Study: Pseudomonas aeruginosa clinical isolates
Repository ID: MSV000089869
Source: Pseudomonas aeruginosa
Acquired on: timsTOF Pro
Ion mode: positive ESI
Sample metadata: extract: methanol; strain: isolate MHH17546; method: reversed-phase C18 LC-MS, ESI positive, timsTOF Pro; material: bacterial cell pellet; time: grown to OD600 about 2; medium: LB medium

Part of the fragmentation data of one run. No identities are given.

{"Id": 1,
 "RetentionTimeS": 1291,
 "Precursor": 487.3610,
 "masses": [80.947, 81.017, 82.945, 90.976, 91.055, 101.071, 137.136, 156.953, 158.966, 162.053, 165.111, 189.101, 195.119, 215.027, 219.049, 224.944, 226.951, 236.142, 262.159, 292.929, 351.186, 352.892, 390.312, 428.723, 461.851, 471.370, 476.387, 487.363],
 "heights": [21, 7, 6, 24, 7, 5, 5, 5, 14, 5, 6, 6, 5, 5, 5, 5, 18, 5, 8, 4, 4, 4, 5, 6, 4, 5, 6, 100]}

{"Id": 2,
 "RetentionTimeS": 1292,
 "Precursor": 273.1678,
 "masses": [80.947, 104.049, 137.058, 154.045, 175.065, 188.074, 242.092, 273.167],
 "heights": [27, 10, 10, 7, 8, 13, 8, 100]}

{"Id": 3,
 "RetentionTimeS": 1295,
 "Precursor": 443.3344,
 "masses": [80.948, 170.971, 172.929, 173.118, 184.987, 190.164, 214.157, 226.951, 233.155, 238.961, 326.193, 340.356, 355.213, 367.216, 372.098, 403.301, 440.392, 443.335],
 "heights": [2, 5, 4, 4, 6, 2, 4, 3, 5, 5, 3, 2, 5, 3, 5, 3, 5, 100]}

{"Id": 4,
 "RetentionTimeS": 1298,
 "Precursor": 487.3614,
 "masses": [67.054, 80.948, 81.018, 90.065, 90.977, 94.027, 149.020, 156.953, 158.965, 165.110, 166.115, 176.067, 193.106, 194.094, 194.115, 210.109, 216.925, 218.191, 224.941, 226.950, 259.116, 278.196, 293.222, 316.202, 350.999, 388.291, 430.328, 487.361],
 "heights": [5, 17, 6, 4, 33, 7, 4, 19, 8, 5, 6, 9, 4, 6, 8, 10, 20, 5, 7, 14, 6, 4, 7, 4, 5, 4, 4, 100]}

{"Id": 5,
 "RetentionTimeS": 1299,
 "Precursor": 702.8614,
 "masses": [80.947, 89.059, 90.977, 122.063, 136.004, 156.954, 158.963, 212.141, 221.135, 224.943, 225.945, 226.952, 227.955, 252.175, 267.005, 278.174, 292.930, 294.938, 322.166, 327.207, 338.283, 362.927, 418.347, 491.450, 498.255, 574.522, 700.668, 700.794],
 "heights": [4, 4, 55, 3, 3, 11, 15, 3, 3, 4, 3, 100, 5, 4, 3, 3, 14, 9, 4, 4, 4, 12, 3, 3, 3, 3, 3, 3]}

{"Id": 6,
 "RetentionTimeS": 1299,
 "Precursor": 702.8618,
 "masses": [73.046, 89.059, 90.977, 91.981, 101.073, 106.951, 156.954, 158.964, 191.142, 208.037, 224.946, 225.045, 226.952, 242.924, 248.987, 281.054, 292.929, 294.938, 319.949, 323.147, 362.926, 363.934, 437.984, 558.509, 603.360, 667.867, 686.509, 700.669],
 "heights": [3, 4, 65, 5, 4, 3, 19, 19, 4, 3, 3, 3, 100, 3, 4, 6, 17, 7, 3, 3, 9, 3, 3, 3, 3, 3, 4, 5]}

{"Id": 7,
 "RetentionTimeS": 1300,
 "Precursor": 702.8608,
 "masses": [73.046, 74.050, 90.977, 133.087, 147.067, 149.045, 156.954, 158.964, 176.066, 184.112, 198.128, 207.033, 216.925, 223.063, 224.942, 226.952, 227.957, 228.173, 242.110, 250.963, 265.022, 292.928, 294.936, 322.198, 341.024, 362.932, 364.004, 445.118],
 "heights": [5, 3, 72, 7, 7, 3, 21, 14, 5, 3, 5, 7, 4, 3, 6, 100, 5, 3, 4, 4, 6, 8, 9, 4, 3, 4, 3, 3]}

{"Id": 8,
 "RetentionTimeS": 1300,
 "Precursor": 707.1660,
 "masses": [73.047, 90.978, 94.025, 96.922, 106.951, 152.990, 158.098, 162.054, 164.922, 209.120, 226.953, 232.091, 242.926, 296.237, 296.991, 298.030, 299.028, 307.972, 342.014, 352.895, 436.884, 472.280, 563.536, 565.529, 686.467, 705.173, 705.437, 707.166],
 "heights": [3, 14, 3, 3, 8, 4, 2, 5, 4, 3, 9, 2, 3, 3, 2, 3, 2, 3, 2, 3, 3, 2, 3, 4, 3, 3, 4, 100]}

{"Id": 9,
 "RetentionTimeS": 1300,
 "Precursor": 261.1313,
 "masses": [103.066, 104.049, 117.057, 118.068, 130.066, 146.059, 147.067, 148.069, 161.045, 174.059, 175.061, 176.066, 188.071, 261.130],
 "heights": [15, 11, 12, 18, 16, 69, 69, 22, 14, 6, 37, 12, 22, 100]}

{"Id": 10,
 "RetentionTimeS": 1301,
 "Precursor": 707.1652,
 "masses": [64.977, 71.083, 81.018, 90.977, 97.105, 105.069, 106.951, 145.101, 158.094, 158.964, 162.048, 207.029, 216.927, 226.951, 242.925, 249.885, 252.970, 270.102, 292.932, 294.938, 298.032, 300.083, 358.992, 362.932, 379.030, 437.181, 692.360, 707.166],
 "heights": [2, 2, 2, 5, 2, 2, 2, 1, 2, 5, 1, 2, 2, 4, 3, 1, 2, 1, 3, 2, 1, 2, 1, 2, 1, 1, 2, 100]}

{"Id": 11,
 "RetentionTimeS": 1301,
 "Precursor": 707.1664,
 "masses": [60.052, 87.976, 90.977, 106.952, 121.107, 124.933, 131.085, 158.964, 162.054, 164.031, 165.112, 174.937, 191.108, 207.033, 209.032, 213.050, 226.950, 282.061, 283.049, 292.928, 298.871, 299.063, 356.067, 367.101, 389.185, 639.969, 671.449, 707.165],
 "heights": [2, 2, 6, 2, 2, 1, 2, 1, 2, 1, 1, 2, 2, 2, 1, 3, 6, 1, 2, 1, 1, 2, 1, 2, 2, 2, 2, 100]}

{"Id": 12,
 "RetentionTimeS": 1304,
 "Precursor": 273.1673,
 "masses": [80.947, 118.972, 122.110, 130.065, 136.048, 137.031, 139.112, 156.954, 159.067, 172.080, 175.067, 188.068, 205.047, 227.109, 273.169],
 "heights": [7, 16, 7, 13, 10, 8, 10, 8, 11, 8, 12, 8, 7, 12, 100]}

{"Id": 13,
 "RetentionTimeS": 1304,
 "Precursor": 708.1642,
 "masses": [71.073, 80.949, 90.978, 127.038, 132.081, 142.939, 164.921, 170.971, 173.111, 176.066, 216.926, 226.952, 240.913, 242.926, 253.104, 275.128, 289.272, 297.235, 311.149, 355.066, 378.906, 391.003, 441.250, 505.353, 706.471, 706.518, 706.626, 708.166],
 "heights": [13, 18, 19, 8, 10, 10, 11, 8, 10, 8, 9, 30, 8, 16, 9, 10, 16, 11, 10, 9, 9, 9, 9, 8, 10, 11, 12, 100]}

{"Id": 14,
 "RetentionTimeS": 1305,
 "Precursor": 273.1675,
 "masses": [80.947, 82.947, 117.064, 147.067, 159.071, 163.149, 164.923, 172.076, 186.129, 200.107, 215.123, 258.127, 273.168],
 "heights": [13, 6, 12, 6, 7, 8, 7, 12, 8, 9, 6, 6, 100]}

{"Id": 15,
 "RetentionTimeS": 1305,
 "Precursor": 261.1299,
 "masses": [130.065, 146.060, 147.065, 159.063, 163.065, 175.062, 176.072, 186.134, 188.072, 189.074, 216.175, 261.133],
 "heights": [54, 100, 17, 20, 15, 43, 9, 16, 31, 17, 14, 58]}

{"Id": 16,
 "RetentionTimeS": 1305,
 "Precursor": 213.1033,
 "masses": [65.039, 93.058, 115.053, 120.081, 130.041, 143.064, 144.070, 144.083, 145.071, 155.059, 156.065, 167.059, 168.069, 169.077, 170.084, 171.086, 171.168, 198.017, 198.078, 199.080, 210.130, 213.102],
 "heights": [3, 9, 5, 3, 4, 2, 4, 2, 4, 4, 3, 4, 3, 68, 49, 10, 2, 1, 29, 6, 3, 100]}

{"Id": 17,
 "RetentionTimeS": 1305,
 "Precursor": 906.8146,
 "masses": [59.060, 82.944, 90.977, 106.952, 142.937, 156.954, 158.953, 158.966, 160.966, 162.907, 163.037, 172.034, 176.066, 177.050, 226.952, 231.932, 241.042, 256.948, 292.917, 292.932, 294.938, 320.964, 360.920, 362.927, 402.174, 428.904, 430.913, 498.901],
 "heights": [10, 6, 100, 5, 6, 26, 11, 43, 6, 6, 8, 12, 6, 6, 76, 6, 7, 6, 11, 6, 7, 6, 8, 42, 6, 8, 44, 15]}

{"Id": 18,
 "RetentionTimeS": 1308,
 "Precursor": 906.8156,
 "masses": [64.975, 80.948, 82.020, 90.976, 156.956, 158.953, 158.965, 174.940, 175.034, 184.985, 214.909, 224.945, 226.951, 238.951, 252.909, 256.962, 292.930, 294.939, 329.200, 352.888, 362.930, 428.907, 430.916, 496.894, 497.957, 498.903, 566.890, 859.583],
 "heights": [6, 7, 8, 100, 32, 8, 40, 6, 7, 5, 5, 6, 86, 7, 6, 6, 13, 12, 5, 5, 23, 8, 34, 19, 7, 7, 8, 6]}

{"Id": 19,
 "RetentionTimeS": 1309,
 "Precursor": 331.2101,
 "masses": [98.984, 141.069, 171.104, 205.083, 222.128, 299.164, 300.160, 315.189, 331.210],
 "heights": [10, 7, 12, 6, 9, 6, 6, 8, 100]}

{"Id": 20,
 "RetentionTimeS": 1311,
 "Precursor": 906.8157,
 "masses": [62.981, 90.977, 106.949, 156.954, 158.963, 162.053, 162.941, 164.919, 198.106, 200.950, 224.943, 226.953, 234.099, 292.934, 294.943, 360.916, 362.924, 363.931, 370.867, 416.958, 428.903, 430.915, 431.916, 433.999, 498.898, 564.870, 828.552, 905.050],
 "heights": [5, 100, 12, 14, 20, 8, 8, 5, 5, 5, 10, 93, 5, 8, 13, 5, 19, 5, 5, 5, 12, 38, 7, 6, 10, 5, 8, 6]}

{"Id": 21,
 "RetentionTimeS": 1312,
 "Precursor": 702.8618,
 "masses": [89.059, 90.977, 101.070, 106.958, 150.043, 156.954, 158.951, 158.965, 162.050, 162.944, 184.898, 189.106, 224.943, 226.953, 228.962, 230.930, 282.222, 292.930, 294.936, 298.037, 362.930, 417.348, 567.893, 700.666],
 "heights": [4, 56, 3, 2, 2, 6, 4, 14, 3, 2, 2, 4, 9, 100, 3, 2, 2, 13, 4, 2, 10, 2, 2, 7]}

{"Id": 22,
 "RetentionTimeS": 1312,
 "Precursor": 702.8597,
 "masses": [90.977, 92.980, 134.097, 156.954, 158.099, 158.964, 175.113, 176.037, 189.111, 191.147, 200.956, 212.138, 213.101, 224.942, 225.053, 226.904, 226.952, 227.959, 231.059, 239.244, 242.191, 265.022, 270.973, 292.927, 294.938, 315.120, 362.930, 362.949],
 "heights": [47, 3, 3, 13, 2, 17, 3, 2, 3, 3, 3, 2, 2, 6, 2, 3, 100, 3, 2, 2, 2, 2, 2, 7, 4, 2, 5, 2]}

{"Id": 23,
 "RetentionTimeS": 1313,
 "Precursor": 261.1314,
 "masses": [87.066, 93.059, 105.033, 115.055, 119.073, 130.066, 133.055, 146.061, 147.056, 148.073, 158.060, 159.042, 175.062, 176.096, 188.071, 189.072, 261.133],
 "heights": [8, 18, 9, 8, 13, 14, 25, 77, 7, 15, 13, 8, 30, 11, 10, 8, 100]}

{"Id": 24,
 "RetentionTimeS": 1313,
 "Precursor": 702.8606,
 "masses": [80.944, 90.976, 97.101, 107.969, 109.069, 133.088, 156.952, 157.958, 158.964, 160.107, 162.943, 165.086, 185.119, 196.944, 212.106, 224.942, 226.952, 248.885, 294.941, 295.943, 326.986, 362.926, 380.230, 409.213, 481.914, 498.899, 663.546, 700.566],
 "heights": [3, 62, 3, 3, 3, 4, 9, 3, 10, 3, 3, 4, 3, 4, 3, 16, 100, 3, 9, 3, 3, 11, 3, 5, 3, 3, 3, 3]}

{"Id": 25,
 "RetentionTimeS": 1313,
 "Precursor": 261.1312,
 "masses": [77.038, 78.043, 91.057, 93.057, 95.085, 104.048, 105.033, 118.068, 120.045, 121.967, 130.064, 132.079, 134.062, 146.060, 147.068, 160.081, 175.064, 176.068, 179.073, 188.071, 189.080, 204.110],
 "heights": [10, 8, 13, 26, 6, 13, 10, 9, 7, 12, 8, 7, 6, 23, 14, 6, 100, 17, 4, 12, 6, 9]}

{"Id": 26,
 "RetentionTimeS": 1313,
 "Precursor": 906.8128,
 "masses": [64.977, 90.977, 121.103, 132.987, 156.957, 158.963, 162.051, 162.939, 172.932, 176.064, 197.013, 224.943, 226.953, 232.092, 253.977, 292.926, 294.938, 362.927, 371.255, 374.931, 379.917, 403.184, 428.902, 430.913, 452.844, 496.890, 498.900, 567.961],
 "heights": [10, 100, 10, 8, 30, 42, 11, 8, 8, 7, 9, 18, 97, 9, 10, 14, 13, 41, 8, 7, 8, 8, 12, 33, 8, 10, 11, 10]}

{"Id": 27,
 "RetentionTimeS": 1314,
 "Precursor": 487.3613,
 "masses": [80.948, 81.018, 90.977, 108.042, 118.022, 135.057, 156.954, 158.964, 165.112, 179.141, 194.111, 197.976, 210.110, 216.922, 224.941, 226.960, 233.124, 246.227, 264.206, 272.020, 278.187, 284.993, 288.172, 288.268, 292.935, 304.205, 451.289, 487.362],
 "heights": [41, 8, 38, 7, 5, 5, 8, 4, 24, 6, 7, 6, 6, 28, 11, 8, 5, 5, 4, 4, 5, 4, 7, 5, 4, 7, 6, 100]}

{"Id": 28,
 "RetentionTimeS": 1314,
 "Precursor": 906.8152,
 "masses": [64.976, 73.046, 90.977, 92.981, 156.955, 158.964, 162.050, 162.941, 174.114, 176.065, 184.983, 188.074, 216.085, 224.940, 226.951, 228.956, 244.927, 254.969, 267.115, 292.930, 297.035, 360.915, 362.926, 428.906, 430.914, 498.898, 500.953, 566.889],
 "heights": [5, 6, 100, 5, 29, 50, 6, 10, 5, 6, 5, 5, 6, 5, 76, 5, 5, 5, 5, 9, 5, 6, 34, 7, 22, 6, 4, 7]}

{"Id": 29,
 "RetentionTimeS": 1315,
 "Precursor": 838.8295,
 "masses": [55.053, 83.087, 90.977, 101.072, 130.992, 156.955, 158.965, 162.941, 164.923, 172.926, 177.067, 218.875, 226.953, 227.954, 259.092, 292.927, 294.940, 297.016, 360.912, 362.926, 377.300, 420.883, 430.913, 441.294, 498.909, 500.861, 672.850, 726.477],
 "heights": [3, 7, 100, 6, 3, 21, 27, 4, 4, 4, 4, 3, 53, 5, 3, 4, 5, 3, 3, 18, 3, 4, 22, 3, 7, 3, 3, 3]}

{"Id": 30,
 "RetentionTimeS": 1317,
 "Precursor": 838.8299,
 "masses": [90.977, 101.074, 106.951, 107.967, 135.006, 156.954, 158.965, 174.130, 198.121, 224.942, 226.951, 246.126, 246.945, 266.874, 286.185, 292.928, 294.938, 301.165, 318.946, 362.927, 430.915, 431.929, 494.191, 494.878, 496.891, 498.906, 566.887, 634.396],
 "heights": [100, 6, 4, 6, 4, 22, 19, 5, 3, 6, 56, 4, 4, 4, 4, 7, 8, 4, 4, 23, 33, 4, 4, 5, 5, 5, 8, 4]}

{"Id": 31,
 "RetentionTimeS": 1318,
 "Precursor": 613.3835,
 "masses": [80.948, 81.029, 84.080, 89.061, 90.977, 101.075, 102.128, 133.084, 175.098, 184.990, 189.102, 215.072, 216.924, 223.133, 226.954, 246.134, 246.227, 254.942, 268.115, 318.221, 325.142, 331.225, 331.251, 376.269, 442.246, 611.071, 611.423, 613.384],
 "heights": [8, 2, 2, 4, 2, 3, 2, 4, 2, 3, 2, 2, 3, 2, 2, 2, 2, 3, 2, 2, 2, 2, 2, 2, 2, 2, 11, 100]}

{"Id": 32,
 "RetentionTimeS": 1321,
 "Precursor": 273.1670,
 "masses": [80.947, 120.044, 130.064, 133.053, 134.097, 146.058, 147.002, 149.089, 158.057, 161.134, 172.075, 177.164, 180.058, 186.085, 258.127, 273.168],
 "heights": [5, 8, 12, 7, 10, 10, 3, 5, 6, 8, 5, 5, 5, 6, 10, 100]}

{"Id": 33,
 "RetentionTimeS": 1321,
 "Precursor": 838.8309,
 "masses": [81.069, 83.087, 90.045, 90.977, 91.977, 101.071, 128.955, 156.955, 158.964, 162.051, 184.989, 194.117, 199.137, 224.942, 225.107, 226.951, 227.955, 232.093, 292.931, 293.877, 294.938, 362.927, 376.907, 388.233, 430.913, 498.895, 638.900, 795.242],
 "heights": [5, 4, 5, 100, 4, 4, 3, 13, 21, 5, 4, 4, 4, 7, 4, 95, 6, 5, 12, 4, 10, 21, 4, 4, 22, 7, 4, 5]}

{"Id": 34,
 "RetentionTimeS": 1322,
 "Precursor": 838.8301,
 "masses": [70.065, 90.977, 118.072, 142.939, 156.956, 158.965, 176.069, 216.927, 224.940, 226.952, 232.092, 235.134, 253.042, 292.929, 294.938, 336.937, 362.927, 363.928, 391.160, 428.907, 430.912, 431.925, 440.862, 441.304, 498.911, 564.373, 566.891, 792.809],
 "heights": [5, 100, 4, 4, 27, 44, 4, 5, 7, 85, 5, 4, 4, 8, 9, 4, 22, 5, 4, 4, 33, 4, 4, 4, 5, 6, 5, 4]}

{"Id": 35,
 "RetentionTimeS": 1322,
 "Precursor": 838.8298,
 "masses": [59.060, 80.951, 90.977, 91.979, 101.072, 117.056, 134.019, 138.095, 156.955, 158.964, 160.949, 162.050, 170.969, 176.065, 224.944, 226.951, 227.952, 232.095, 259.130, 292.929, 294.942, 294.961, 362.927, 363.930, 428.904, 430.914, 491.863, 836.781],
 "heights": [5, 4, 100, 4, 15, 4, 4, 4, 22, 25, 4, 9, 5, 4, 8, 66, 4, 3, 5, 14, 6, 4, 29, 5, 8, 14, 3, 3]}

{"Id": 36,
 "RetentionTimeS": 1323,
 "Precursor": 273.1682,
 "masses": [62.982, 109.067, 123.121, 130.073, 146.058, 173.078, 175.061, 185.888, 188.073, 238.194, 273.168],
 "heights": [11, 6, 6, 5, 6, 6, 5, 11, 8, 5, 100]}

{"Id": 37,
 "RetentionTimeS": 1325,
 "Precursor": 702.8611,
 "masses": [64.976, 90.977, 144.930, 156.954, 158.964, 176.066, 200.950, 214.157, 222.017, 224.939, 225.946, 226.952, 227.954, 228.958, 292.881, 292.931, 294.938, 347.075, 352.300, 358.903, 360.914, 362.926, 486.864, 671.439, 700.468, 700.678],
 "heights": [2, 42, 2, 12, 15, 2, 2, 3, 2, 5, 3, 100, 7, 2, 2, 3, 6, 3, 3, 2, 4, 15, 3, 2, 2, 3]}

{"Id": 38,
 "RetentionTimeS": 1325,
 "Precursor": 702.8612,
 "masses": [73.046, 90.977, 91.980, 101.076, 120.991, 133.084, 156.954, 157.089, 158.965, 162.016, 222.182, 224.942, 226.076, 226.930, 226.952, 227.953, 285.010, 292.929, 294.939, 294.961, 296.988, 362.927, 366.079, 372.155, 454.825, 474.412, 525.380, 671.395],
 "heights": [3, 59, 4, 3, 4, 2, 13, 3, 17, 3, 3, 10, 2, 2, 100, 5, 3, 8, 8, 2, 3, 16, 3, 2, 3, 3, 2, 3]}

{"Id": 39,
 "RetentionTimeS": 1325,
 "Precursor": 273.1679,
 "masses": [90.976, 105.055, 118.970, 157.851, 159.065, 172.075, 197.133, 227.027, 273.167],
 "heights": [7, 8, 10, 5, 11, 5, 5, 6, 100]}

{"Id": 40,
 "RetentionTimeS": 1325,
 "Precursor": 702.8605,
 "masses": [45.032, 89.059, 90.977, 92.982, 98.920, 109.101, 156.955, 158.949, 158.963, 162.943, 180.039, 188.144, 204.175, 224.943, 226.952, 227.958, 228.954, 292.931, 294.936, 334.858, 362.928, 420.884, 430.919, 434.375, 663.545, 700.453, 700.676, 701.035],
 "heights": [4, 3, 79, 3, 3, 3, 10, 3, 20, 3, 3, 3, 4, 10, 100, 5, 3, 13, 7, 3, 3, 3, 6, 3, 4, 4, 3, 3]}

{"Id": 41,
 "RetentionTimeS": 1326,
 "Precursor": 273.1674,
 "masses": [105.068, 146.062, 214.023, 255.253, 259.131, 273.167],
 "heights": [6, 13, 7, 8, 7, 100]}

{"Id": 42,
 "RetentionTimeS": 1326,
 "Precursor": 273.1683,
 "masses": [80.946, 123.041, 159.069, 172.079, 200.074, 219.106, 258.125, 259.136, 273.168],
 "heights": [16, 6, 7, 5, 5, 5, 5, 7, 100]}

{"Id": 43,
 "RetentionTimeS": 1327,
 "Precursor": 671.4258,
 "masses": [90.976, 91.055, 133.090, 134.095, 160.970, 176.068, 177.110, 197.978, 198.980, 226.954, 264.930, 264.968, 279.197, 298.257, 302.191, 310.252, 314.192, 370.376, 436.396, 520.863, 572.860, 591.464, 626.483, 653.419, 654.593, 669.404, 669.599, 671.427],
 "heights": [10, 4, 4, 5, 7, 6, 7, 5, 6, 12, 6, 8, 5, 5, 5, 5, 7, 5, 7, 5, 6, 5, 6, 7, 5, 11, 8, 100]}

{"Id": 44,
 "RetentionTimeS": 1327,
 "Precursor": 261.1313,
 "masses": [89.041, 93.060, 104.054, 124.966, 132.043, 146.060, 147.068, 172.078, 175.063, 176.065, 188.069, 261.135],
 "heights": [17, 19, 18, 13, 12, 84, 19, 8, 50, 10, 17, 100]}

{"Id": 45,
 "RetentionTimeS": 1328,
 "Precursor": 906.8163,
 "masses": [80.949, 90.977, 142.940, 156.955, 158.965, 176.064, 200.958, 208.887, 216.922, 226.952, 245.087, 287.159, 292.927, 294.939, 332.931, 360.913, 362.928, 381.237, 428.900, 430.913, 431.920, 434.041, 442.292, 496.893, 498.906, 566.887, 573.970, 861.256],
 "heights": [7, 100, 4, 40, 31, 7, 4, 4, 4, 59, 5, 4, 19, 17, 4, 8, 21, 5, 8, 13, 4, 4, 5, 5, 6, 5, 4, 4]}

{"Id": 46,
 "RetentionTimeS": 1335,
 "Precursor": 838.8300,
 "masses": [64.978, 80.947, 90.977, 101.073, 156.955, 158.965, 174.127, 216.923, 224.942, 226.952, 227.953, 243.162, 253.139, 292.930, 294.938, 295.941, 304.010, 360.916, 362.928, 368.187, 375.214, 388.197, 394.245, 428.905, 430.913, 496.895, 566.891, 624.848],
 "heights": [4, 3, 62, 4, 14, 17, 4, 5, 10, 100, 5, 3, 3, 8, 6, 3, 3, 9, 22, 3, 4, 3, 3, 6, 28, 5, 10, 3]}

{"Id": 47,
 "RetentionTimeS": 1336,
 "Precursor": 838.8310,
 "masses": [64.978, 90.977, 91.983, 101.072, 123.103, 142.061, 156.955, 158.964, 162.051, 190.125, 204.092, 214.065, 224.944, 226.952, 252.124, 292.927, 294.940, 298.018, 360.918, 362.927, 363.932, 375.934, 430.913, 455.316, 496.894, 498.902, 707.926, 737.495],
 "heights": [5, 97, 3, 6, 3, 4, 18, 28, 4, 4, 3, 5, 5, 100, 5, 10, 14, 4, 8, 34, 5, 4, 40, 4, 4, 4, 4, 4]}

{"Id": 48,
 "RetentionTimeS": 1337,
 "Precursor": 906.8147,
 "masses": [87.003, 90.977, 91.981, 156.953, 158.951, 158.965, 164.927, 170.967, 198.084, 216.926, 226.951, 227.953, 229.143, 245.041, 292.929, 294.937, 346.144, 360.910, 362.926, 363.928, 428.898, 430.916, 431.915, 496.889, 498.898, 499.914, 524.919, 770.835],
 "heights": [3, 100, 6, 22, 4, 20, 3, 4, 4, 3, 69, 7, 3, 4, 5, 4, 4, 4, 19, 3, 4, 18, 8, 6, 8, 4, 3, 5]}

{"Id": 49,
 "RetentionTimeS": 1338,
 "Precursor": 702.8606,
 "masses": [59.061, 90.977, 101.071, 133.087, 156.953, 158.096, 158.964, 160.112, 160.970, 162.098, 162.939, 199.133, 224.943, 226.953, 227.952, 228.953, 238.159, 292.928, 293.949, 294.942, 320.959, 348.267, 362.926, 385.369, 430.926, 700.671, 700.835, 700.965],
 "heights": [3, 58, 4, 4, 10, 2, 13, 2, 4, 2, 2, 3, 8, 100, 4, 2, 3, 5, 2, 7, 2, 2, 9, 3, 2, 3, 3, 3]}

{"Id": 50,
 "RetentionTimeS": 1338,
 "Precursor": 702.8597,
 "masses": [90.977, 132.083, 156.955, 158.966, 174.127, 185.134, 197.116, 198.128, 224.944, 226.951, 230.041, 230.935, 260.237, 268.110, 284.909, 292.931, 294.936, 295.195, 315.116, 360.927, 362.926, 363.937, 364.018, 375.323, 428.904, 430.914, 656.768, 700.630],
 "heights": [61, 4, 18, 23, 2, 3, 3, 2, 3, 100, 2, 2, 2, 2, 3, 6, 6, 2, 3, 3, 9, 3, 2, 3, 2, 3, 3, 3]}

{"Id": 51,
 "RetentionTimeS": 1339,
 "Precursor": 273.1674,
 "masses": [62.981, 77.039, 80.948, 92.063, 105.044, 146.014, 147.003, 159.069, 160.067, 172.076, 174.055, 174.084, 273.168],
 "heights": [5, 7, 7, 8, 7, 3, 5, 4, 4, 18, 5, 5, 100]}
